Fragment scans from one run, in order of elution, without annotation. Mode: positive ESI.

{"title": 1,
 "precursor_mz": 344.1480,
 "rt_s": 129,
 "mz": [178.0793, 183.0820, 211.0742, 212.0792, 225.0897, 245.0928, 263.1044, 270.1092, 273.0923, 285.1124, 344.1503],
 "relInt": [3, 5, 100, 12, 10, 7, 10, 4, 4, 12, 7]}

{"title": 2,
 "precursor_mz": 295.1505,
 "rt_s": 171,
 "mz": [105.0684, 117.0689, 119.0845, 123.0779, 133.0638, 181.0597, 223.1382, 227.0588, 237.1082, 248.1687, 279.1550, 293.1324, 295.1497],
 "relInt": [13, 15, 14, 15, 10, 10, 10, 10, 16, 14, 16, 38, 100]}

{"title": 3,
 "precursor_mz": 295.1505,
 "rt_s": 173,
 "mz": [95.0843, 97.0657, 123.0797, 125.0604, 131.0847, 135.0811, 137.0565, 137.0965, 159.1199, 175.0289, 179.0699, 205.0837, 207.0340, 209.0762, 237.1116, 279.1558, 293.1378, 295.1516],
 "relInt": [13, 15, 14, 17, 14, 23, 15, 11, 12, 10, 15, 10, 11, 10, 23, 27, 38, 100]}

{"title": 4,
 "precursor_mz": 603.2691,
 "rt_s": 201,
 "mz": [209.0480, 227.0586, 228.0618, 245.0690, 246.0717, 263.0798, 264.0842, 281.0925, 375.1770, 415.1644, 416.1669, 417.1590, 419.1616, 433.1747, 601.1904],
 "relInt": [3, 52, 4, 53, 6, 48, 6, 3, 3, 100, 24, 5, 4, 4, 4]}

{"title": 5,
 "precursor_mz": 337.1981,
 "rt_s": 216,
 "mz": [117.0340, 131.0854, 135.0801, 137.0596, 145.0274, 145.0983, 146.0311, 147.1147, 149.0583, 151.0755, 159.1158, 177.0536, 185.1315, 197.1325, 199.1462, 213.1610, 215.1423, 227.1421, 229.1591, 231.1373, 233.1156, 245.1508, 255.1337, 273.1477, 277.1446, 335.1436, 335.1835, 337.1985],
 "relInt": [7, 6, 3, 3, 48, 4, 5, 5, 10, 4, 3, 100, 5, 3, 3, 4, 4, 8, 7, 5, 5, 4, 4, 4, 4, 3, 25, 39]}

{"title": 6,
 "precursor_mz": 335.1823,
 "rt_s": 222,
 "mz": [95.0485, 109.0655, 113.0586, 121.0642, 121.1004, 123.0804, 131.0865, 135.0780, 141.0894, 145.0992, 147.0802, 147.1160, 153.0905, 157.0993, 159.0832, 159.1146, 171.0761, 171.1169, 173.1282, 185.1286, 189.1271, 195.0264, 197.0914, 203.1397, 215.1431, 217.1190, 231.1378, 241.1589, 269.1850, 276.1960, 277.1382, 277.1964, 319.1899, 333.1699, 333.1968, 335.1816],
 "relInt": [5, 3, 4, 4, 5, 3, 5, 6, 4, 6, 4, 8, 7, 4, 3, 6, 4, 6, 6, 3, 6, 9, 4, 5, 3, 3, 5, 3, 4, 8, 4, 3, 6, 9, 5, 100]}

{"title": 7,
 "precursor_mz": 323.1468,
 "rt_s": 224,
 "mz": [93.0693, 95.0853, 105.0701, 107.0827, 109.0639, 119.0839, 121.1015, 131.0831, 133.1019, 135.0805, 137.0584, 145.1004, 147.0812, 147.1190, 157.0976, 159.1168, 169.1030, 171.1158, 173.1320, 177.0889, 185.1297, 187.1080, 193.0816, 195.1129, 207.0986, 213.1267, 215.1419, 217.1212, 219.1377, 231.1400, 259.1347, 261.1482, 263.1259, 321.1664, 321.2029, 323.1450],
 "relInt": [7, 5, 5, 5, 4, 4, 8, 7, 8, 6, 6, 5, 5, 5, 4, 5, 7, 12, 11, 5, 5, 4, 7, 5, 5, 9, 12, 12, 5, 9, 6, 7, 10, 13, 6, 100]}

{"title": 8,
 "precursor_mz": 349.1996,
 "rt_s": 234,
 "mz": [95.0856, 109.0998, 119.0849, 121.0997, 131.0850, 133.1006, 135.0800, 145.1003, 147.1164, 149.0956, 151.1103, 159.1155, 161.0947, 171.1176, 175.1108, 183.1163, 187.1097, 197.1303, 199.1473, 211.1109, 215.1415, 227.1422, 239.1798, 243.1703, 245.1518, 257.1895, 267.1745, 269.1880, 285.1831, 287.2003, 303.1969, 315.1937, 331.1885, 333.2046, 347.1819, 349.1959],
 "relInt": [22, 31, 31, 32, 29, 41, 33, 33, 26, 22, 39, 38, 46, 27, 31, 23, 25, 25, 23, 34, 33, 24, 23, 21, 22, 31, 45, 32, 45, 24, 21, 40, 30, 32, 34, 100]}

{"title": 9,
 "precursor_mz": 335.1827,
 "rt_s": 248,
 "mz": [93.0674, 95.0854, 105.0689, 107.0845, 119.0853, 121.0637, 121.1004, 123.0779, 123.1157, 131.0845, 145.0992, 147.0804, 147.1158, 149.0958, 159.0795, 159.1158, 169.1000, 171.1156, 173.0986, 173.1333, 197.1308, 199.1474, 201.1628, 209.1318, 211.1469, 213.1265, 213.1619, 229.1599, 231.1363, 235.0943, 243.2115, 247.1657, 251.1793, 271.2023, 333.1668, 335.1812],
 "relInt": [12, 13, 14, 11, 18, 13, 11, 17, 9, 15, 18, 11, 15, 12, 9, 15, 13, 16, 9, 13, 15, 13, 10, 9, 12, 11, 12, 15, 9, 13, 12, 9, 14, 14, 17, 100]}

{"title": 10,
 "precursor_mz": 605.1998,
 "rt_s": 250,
 "mz": [123.0416, 137.0592, 151.0380, 167.0678, 181.0834, 189.0516, 191.0672, 249.1096, 251.1614, 279.1558, 347.1833, 349.1981, 350.1992, 351.1771, 351.2137, 352.2169, 353.2285, 355.1138, 367.2052, 378.1069, 379.1162, 387.1741, 390.1091, 393.0923, 394.1087, 408.1182, 409.1216, 410.1333, 411.1338, 603.2730, 603.3116, 605.1973],
 "relInt": [4, 5, 6, 3, 4, 3, 4, 4, 8, 13, 15, 100, 15, 6, 42, 6, 5, 4, 5, 5, 3, 4, 4, 5, 3, 36, 9, 23, 7, 3, 4, 90]}

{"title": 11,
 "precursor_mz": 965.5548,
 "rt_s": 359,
 "mz": [333.2031, 334.2063, 335.2149, 337.1767, 337.2341, 338.1800, 339.1899],
 "relInt": [40, 12, 3, 100, 11, 21, 7]}

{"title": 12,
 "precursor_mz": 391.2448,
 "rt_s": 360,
 "mz": [81.0687, 91.0543, 93.0687, 95.0869, 123.0818, 133.0993, 147.1172, 175.0737, 175.1503, 187.1131, 224.1021, 257.1269, 315.1961, 317.2122, 333.2027, 335.1974, 359.1592, 389.1861, 389.2356, 391.2457],
 "relInt": [2, 4, 3, 4, 3, 3, 3, 2, 3, 2, 3, 2, 3, 2, 3, 2, 4, 2, 8, 100]}

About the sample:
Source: Mus musculus
Instrument: maXis
Preparation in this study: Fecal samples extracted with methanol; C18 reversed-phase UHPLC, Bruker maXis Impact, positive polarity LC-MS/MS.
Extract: methanol
Material: feces
Method: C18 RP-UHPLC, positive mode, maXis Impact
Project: SEED Mouse Fecal
Tags: mouse, fecal, SEED
